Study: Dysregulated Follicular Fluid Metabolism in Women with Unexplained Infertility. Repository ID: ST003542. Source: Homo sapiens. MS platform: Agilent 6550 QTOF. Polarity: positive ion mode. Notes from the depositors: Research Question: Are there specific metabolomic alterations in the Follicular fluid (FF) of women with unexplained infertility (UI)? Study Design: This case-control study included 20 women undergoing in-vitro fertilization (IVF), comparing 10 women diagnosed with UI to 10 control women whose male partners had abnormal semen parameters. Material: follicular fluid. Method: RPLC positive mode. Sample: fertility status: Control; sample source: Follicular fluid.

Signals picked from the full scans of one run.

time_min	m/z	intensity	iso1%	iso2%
7.10	257.2208	4.3e3	-	-
7.10	110.0650	4.2e3	-	-
7.10	255.2442	3.7e3	-	-
7.10	467.1873	3.2e3	-	-
7.10	535.2829	3.1e3	-	-
7.10	359.2066	3.0e3	-	-
7.10	355.1499	3.0e3	-	-
7.10	323.1224	2.9e3	-	-
7.14	571.3153	2.1e4	33	-
7.14	628.2648	1.6e4	-	-
7.14	626.2662	1.6e4	-	-
7.14	558.2554	1.5e4	-	-
7.14	239.1755	1.4e4	23	-
7.14	314.2631	1.3e4	-	-
7.14	302.2105	1.1e4	-	-
7.14	679.5025	1.0e4	-	-
7.14	701.4842	9.5e3	-	-
7.14	318.0785	9.2e3	-	-
7.14	469.2861	8.4e3	44	-
7.14	233.1865	8.1e3	-	-
7.14	429.2957	7.3e3	-	-
7.14	590.4010	7.1e3	-	-
7.14	147.1145	6.9e3	-	-
7.14	177.1243	6.2e3	-	-
7.14	143.0831	6.1e3	-	-
7.14	155.0829	6.0e3	-	-
7.14	395.1410	6.0e3	-	-
7.14	519.3084	5.6e3	-	-
7.14	277.8955	5.2e3	-	-
7.14	175.1451	5.1e3	-	-
7.14	223.1428	4.6e3	-	-
7.14	261.1939	4.2e3	-	-
7.14	167.0811	4.1e3	-	-
7.14	211.1444	4.0e3	-	-
7.14	102.9833	3.3e3	-	-
7.14	237.1560	3.2e3	-	-
7.14	231.1709	2.7e3	-	-
7.14	435.2489	2.6e3	-	-
7.18	600.2064	2.1e4	-	-
7.18	409.0931	1.8e4	24	-
7.18	273.2171	1.7e4	26	-
7.18	636.4076	1.3e4	-	-
7.18	606.3975	1.3e4	-	-
7.18	209.1274	1.2e4	24	-
7.18	591.3509	1.1e4	-	-
7.18	131.0835	1.1e4	-	-
7.18	215.1760	1.1e4	-	-
7.18	426.1187	1.1e4	-	-
7.18	173.1299	8.8e3	-	-
7.18	201.1605	8.6e3	-	-
7.18	313.1152	8.3e3	-	-
7.18	392.2429	7.9e3	52	-
7.18	538.3291	7.7e3	-	-
7.18	116.0584	7.1e3	-	-
7.18	611.3531	7.0e3	-	-
7.18	391.1594	6.9e3	-	-
7.18	213.1605	6.8e3	-	-
7.18	153.0660	5.8e3	-	-
7.18	183.1136	5.2e3	-	-
7.18	197.1292	5.0e3	-	-
7.18	442.2484	4.4e3	-	-
7.18	491.2614	4.0e3	-	-
7.18	683.4009	3.8e3	-	-
7.18	189.1242	3.7e3	-	-
7.18	116.1054	3.5e3	-	-
7.18	179.0812	3.4e3	-	-
7.18	156.0918	3.1e3	-	-
7.18	237.1590	3.0e3	-	-
7.25	386.2834	1.8e4	23	-
7.25	159.1144	1.4e4	-	-
7.25	620.4118	9.4e3	-	-
7.25	441.2422	8.9e3	-	-
7.25	171.1144	8.6e3	-	-
7.25	560.3577	7.9e3	-	-
7.25	395.2507	7.7e3	34	-
7.25	161.1299	6.7e3	-	-
7.25	142.0749	6.4e3	-	-
7.25	187.1453	6.2e3	-	-
7.25	199.1450	5.8e3	-	-
7.25	489.2652	5.6e3	-	-
7.25	240.2651	5.4e3	-	-
7.25	395.0750	5.1e3	-	-
7.25	644.1559	5.0e3	-	-
7.25	648.1522	4.9e3	-	-
7.25	203.0350	4.7e3	-	-
7.25	515.2606	4.7e3	-	-
7.25	443.2666	4.3e3	-	-
7.25	440.1350	4.1e3	-	-
7.25	241.1550	4.1e3	-	-
7.25	226.2490	3.8e3	-	-
7.25	564.2370	3.5e3	-	-
7.25	328.2377	3.4e3	-	-
7.25	520.8325	3.2e3	-	-
7.25	225.1596	3.1e3	-	-
7.25	378.2349	3.0e3	-	-
7.29	145.0991	1.9e4	13	-
7.29	414.3283	1.5e4	-	-
7.29	141.0677	1.4e4	-	-
7.29	269.2047	1.3e4	-	-
7.29	401.1812	1.1e4	33	-
7.29	388.2993	1.1e4	26	-
7.29	440.2712	1.0e4	-	-
7.29	412.2993	9.7e3	-	-
7.29	646.1533	9.5e3	-	-
7.29	129.0664	7.0e3	-	-
7.29	410.2846	6.9e3	-	-
7.29	153.0522	6.7e3	-	-
7.29	227.1759	5.5e3	-	-
7.29	373.2676	4.8e3	-	-
7.29	245.1862	4.7e3	-	-
7.29	333.1987	4.2e3	-	-
7.29	229.1542	3.3e3	-	-
7.29	382.2911	3.2e3	-	-
7.29	473.1946	3.1e3	-	-
7.29	447.1641	3.1e3	-	-
7.29	470.3254	3.1e3	-	-
7.29	418.1481	3.0e3	-	-
7.36	579.2799	1.4e4	35	-
7.36	379.1461	1.0e4	-	-
7.36	237.1085	9.1e3	-	-
7.36	219.1802	7.7e3	-	-
7.36	256.2098	7.7e3	-	-
7.36	454.3067	7.5e3	-	-
7.36	310.1982	6.3e3	-	-
7.36	634.4271	6.1e3	-	-
7.36	335.2157	5.8e3	-	-
7.36	317.1112	4.0e3	-	-
7.36	429.1920	3.5e3	-	-
7.36	139.0377	3.3e3	-	-
7.36	299.3012	2.9e3	-	-
7.40	657.3587	1.8e4	-	-
7.40	646.2301	1.3e4	32	-
7.40	600.2831	1.2e4	-	-
7.40	650.4239	1.0e4	-	-
7.40	428.2731	9.6e3	-	-
7.40	680.4331	9.4e3	-	-
7.40	602.2806	7.8e3	-	-
7.40	163.0364	4.9e3	-	-
7.40	201.1378	3.1e3	-	-
7.40	363.1048	2.9e3	-	-
7.40	754.4738	2.4e3	-	-
7.45	667.2307	1.5e4	36	41
7.45	644.2325	9.3e3	-	-
7.45	664.4387	8.1e3	-	-
7.45	604.3842	5.3e3	-	-
7.45	585.2631	4.4e3	-	-
7.45	648.4330	2.8e3	-	-
7.45	270.2745	2.5e3	-	-
7.52	358.2893	2.0e4	21	-
7.52	631.2544	8.8e3	36	-
7.52	291.1903	6.3e3	-	-
7.52	678.4530	5.3e3	-	-
7.52	514.3393	4.7e3	-	-
7.52	430.2211	4.7e3	-	-
7.52	690.1801	4.1e3	-	-
7.52	356.1831	3.3e3	-	-
7.56	670.3693	1.3e4	-	-
7.56	644.3084	6.6e3	-	-
7.56	608.2625	5.6e3	-	-
7.56	308.2742	3.2e3	-	-
7.56	226.2137	2.4e3	-	-
7.56	321.1442	2.3e3	-	-
7.61	291.2481	1.1e4	-	-
7.61	505.2718	6.9e3	-	-
7.61	724.4601	6.8e3	-	-
7.61	450.3188	6.7e3	-	-
7.61	708.4646	6.2e3	-	-
7.61	328.2332	4.6e3	-	-
7.61	277.1775	2.9e3	-	-
7.68	465.0617	1.3e4	20	-
7.68	327.2271	1.2e4	-	-
7.68	336.3057	1.2e4	21	-
7.68	371.1934	1.1e4	-	-
7.68	449.3187	9.5e3	-	-
7.68	271.2366	8.4e3	-	-
7.68	607.2571	8.2e3	-	-
7.68	443.0801	7.7e3	-	-
7.68	690.2557	6.6e3	-	-
7.68	426.2933	5.3e3	-	-
7.68	441.1621	5.0e3	-	-
7.68	494.2763	4.6e3	-	-
7.68	304.2300	4.0e3	-	-
7.68	464.3664	4.0e3	-	-
7.68	495.3742	3.6e3	-	-
7.68	137.0577	3.2e3	-	-
7.68	474.1221	3.2e3	-	-
7.72	345.2375	1.9e4	28	-
7.72	402.2226	1.4e4	32	-
7.72	460.1069	1.4e4	25	-
7.72	466.3460	9.5e3	36	-
7.72	325.1884	8.7e3	-	-
7.72	280.2591	6.2e3	-	-
7.72	501.3035	6.0e3	-	-
7.72	309.2125	4.8e3	-	-
7.72	195.0973	4.7e3	-	-
7.72	431.2737	4.5e3	-	-
7.72	378.2567	3.7e3	-	-
7.72	466.2851	3.7e3	-	-
7.72	259.1659	3.4e3	-	-
7.72	397.0384	3.4e3	-	-
7.80	399.1879	1.9e4	-	-
7.80	257.1865	1.6e4	18	-
7.80	453.2925	1.4e4	-	-
7.80	740.4546	1.2e4	-	-
7.80	312.1556	1.1e4	-	-
7.80	258.2386	6.2e3	-	-
7.80	379.2438	5.1e3	-	-
7.80	388.1924	5.1e3	-	-
7.80	465.2791	4.3e3	-	-
7.80	102.1262	3.8e3	-	-
7.80	163.0725	3.8e3	-	-
7.80	558.3775	3.6e3	-	-
7.80	346.2694	3.4e3	-	-
7.80	340.2452	3.3e3	-	-
7.80	494.3762	3.2e3	-	-
7.85	380.3314	1.9e4	26	-
7.85	237.1813	1.6e4	-	-
7.85	293.2059	1.5e4	-	-
7.85	253.2104	1.1e4	-	-
7.85	546.2446	1.0e4	34	-
7.85	352.3018	9.8e3	-	-
7.85	268.2598	9.3e3	-	-
7.85	339.1673	8.8e3	-	-
7.85	133.0990	8.5e3	-	-
7.85	283.2375	8.3e3	-	-
7.85	301.2478	6.9e3	-	-
7.85	313.1569	6.8e3	-	-
7.85	476.2612	6.3e3	-	-
7.85	343.1264	6.1e3	-	-
7.85	481.1795	5.0e3	-	-
7.85	400.1970	4.7e3	-	-
7.85	385.2305	4.5e3	-	-
7.85	283.1030	4.2e3	-	-
7.85	769.5226	3.2e3	-	-
7.90	403.1809	1.2e4	-	-
7.90	486.1220	9.6e3	-	-
7.90	293.1703	8.2e3	-	-
7.90	384.2261	7.4e3	-	-
7.90	329.2418	7.3e3	-	-
7.90	604.3838	5.8e3	-	-
7.90	149.1299	5.6e3	-	-
7.90	392.2714	5.1e3	-	-
7.90	293.1486	5.1e3	-	-
7.90	448.2242	4.4e3	-	-
7.90	437.3337	3.8e3	-	-
7.90	325.1401	3.5e3	-	-
7.90	404.1964	3.3e3	-	-
7.96	296.2539	1.5e4	-	-
7.96	480.3458	7.8e3	-	-
7.96	459.2689	7.6e3	-	-
7.96	580.2727	7.3e3	-	-
7.96	443.2727	6.9e3	-	-
7.96	282.2749	6.8e3	-	-
7.96	179.1402	6.7e3	-	-
7.96	473.2531	6.4e3	-	-
7.96	535.2184	5.6e3	-	-
7.96	235.2021	5.5e3	-	-
7.96	488.2842	5.0e3	-	-
7.96	228.2650	4.3e3	-	-
7.96	373.2288	4.1e3	-	-
7.96	407.2716	4.0e3	-	-
7.96	341.3102	3.9e3	-	-
7.96	363.2451	3.9e3	-	-
7.96	275.1966	3.8e3	-	-
7.96	219.1735	3.5e3	-	-
7.96	562.2930	3.4e3	-	-
8.01	447.2006	2.0e4	-	-
8.01	492.2583	1.1e4	-	-
8.01	361.2301	9.8e3	-	-
8.01	452.3149	9.8e3	-	-
8.01	457.2703	9.4e3	-	-
8.01	286.2315	7.7e3	-	-
8.01	480.3944	6.3e3	-	-
8.01	301.2120	5.6e3	-	-
8.01	237.2177	5.5e3	-	-
8.01	257.2214	5.3e3	-	-
8.01	267.1712	5.0e3	-	-
8.01	395.3575	4.7e3	-	-
8.01	434.2540	4.1e3	-	-
8.01	372.2119	4.1e3	-	-
8.01	467.2756	3.8e3	-	-
8.01	602.4032	3.8e3	-	-
8.01	215.1397	3.7e3	-	-
8.01	272.2906	3.6e3	-	-
8.06	317.2054	1.9e4	-	-
8.06	424.3556	1.7e4	-	-
8.06	346.3263	1.5e4	25	-
8.06	175.0132	8.9e3	-	-
8.06	476.3667	8.7e3	-	-
8.06	312.2492	8.0e3	-	-
8.06	410.3156	4.6e3	-	-
8.06	334.2349	3.9e3	-	-
8.06	478.2322	3.8e3	-	-
8.06	387.2439	3.8e3	-	-
8.06	417.2528	3.6e3	-	-
8.06	386.2036	3.5e3	-	-
8.06	351.2460	3.5e3	-	-
8.06	213.0340	3.2e3	-	-
8.12	295.2232	1.9e4	23	-
8.12	400.2555	1.2e4	-	-
8.12	355.1988	1.2e4	-	-
8.12	165.1248	8.1e3	-	-
8.12	393.2656	7.5e3	-	-
8.12	548.2435	6.9e3	-	-
8.12	423.2734	6.9e3	-	-
8.12	357.3041	5.8e3	-	-
8.12	259.2015	5.5e3	-	-
8.12	356.2173	4.7e3	-	-
8.12	307.2580	4.6e3	-	-
8.12	539.2774	4.5e3	-	-
8.12	542.2255	3.9e3	-	-
8.12	536.3262	3.5e3	-	-
8.12	510.3105	3.4e3	-	-
8.17	277.2121	1.8e4	-	-
8.17	269.1866	1.8e4	-	-
8.17	405.2558	1.4e4	37	-
8.17	492.3001	1.4e4	-	-
8.17	158.1878	1.4e4	-	-
8.17	340.2799	1.4e4	-	-
8.17	435.2819	1.3e4	40	-
8.17	303.2277	1.3e4	-	-
8.17	592.3749	8.9e3	-	-
8.17	569.2994	8.1e3	-	-
8.17	339.2057	7.9e3	-	-
8.17	330.2434	7.8e3	-	-
8.17	243.1711	6.6e3	-	-
8.17	251.1956	6.1e3	-	-
8.17	352.2434	5.6e3	-	-
8.17	585.3312	5.4e3	-	-
8.17	193.1556	5.2e3	-	-
8.17	217.1921	5.0e3	-	-
8.17	431.2140	4.9e3	-	-
8.17	537.2788	4.3e3	-	-
8.17	293.2413	4.2e3	-	-
8.17	365.2631	4.2e3	-	-
8.17	388.3361	4.1e3	-	-
8.17	242.2456	4.0e3	-	-
8.17	307.2243	4.0e3	-	-
8.17	253.6284	3.8e3	-	-
8.17	245.2226	3.5e3	-	-
8.22	321.2361	1.9e4	21	-
8.22	433.3234	1.6e4	31	-
8.22	423.3258	1.5e4	-	-
8.22	511.2984	1.0e4	-	-
8.22	583.2488	1.0e4	53	-
8.22	286.3059	9.4e3	-	-
8.22	462.3870	9.2e3	-	-
8.22	344.3095	9.2e3	-	-
8.22	263.2330	8.0e3	-	-
8.22	298.2693	7.9e3	-	-
8.22	492.0785	7.2e3	-	-
8.22	175.1089	7.0e3	-	-
8.22	383.2755	6.9e3	-	-
8.22	452.2749	6.4e3	-	-
8.22	507.2229	6.1e3	-	-
8.22	451.2921	6.0e3	-	-
8.22	428.2488	5.7e3	-	-
8.22	343.2199	5.4e3	-	-
8.22	394.1668	5.0e3	-	-
8.22	328.2776	5.0e3	-	-
8.22	418.3397	4.9e3	-	-
8.22	391.1870	4.9e3	-	-
8.22	497.0341	4.9e3	-	-
8.22	309.2352	4.4e3	-	-
8.22	474.3513	4.2e3	-	-
8.22	284.1235	4.1e3	-	-
8.22	536.2483	4.1e3	-	-
8.22	363.2145	4.1e3	-	-
8.22	325.2683	3.9e3	-	-
8.22	238.1174	3.5e3	-	-
8.22	454.3681	3.3e3	-	-
8.27	383.3250	1.4e4	-	-
8.27	450.2911	8.9e3	-	-
8.27	157.0986	7.8e3	-	-
8.27	305.2425	6.5e3	-	-
8.27	574.2584	5.7e3	-	-
8.27	366.2970	5.5e3	-	-
8.27	323.2520	5.3e3	-	-
8.27	457.3596	4.8e3	-	-
8.27	552.2740	4.7e3	-	-
8.27	506.2682	4.7e3	-	-
8.27	329.1690	4.7e3	-	-
8.27	307.1866	4.5e3	-	-
8.27	461.3726	3.2e3	-	-
8.32	251.2334	1.9e4	-	-
8.32	183.1349	1.7e4	-	-
8.32	381.3097	1.4e4	-	-
8.32	449.2820	1.4e4	-	-
8.32	417.3298	1.3e4	-	-
8.32	429.2585	1.3e4	-	-
8.32	489.3407	1.2e4	-	-
8.32	427.2911	1.0e4	-	-
8.32	281.2422	9.9e3	-	-
8.32	341.2628	9.9e3	-	-
8.32	165.0881	9.3e3	-	-
8.32	540.3572	9.1e3	34	-
8.32	540.3013	8.9e3	38	-
8.32	378.3517	8.6e3	-	-
8.32	386.3195	7.9e3	-	-
8.32	261.2175	7.5e3	-	-
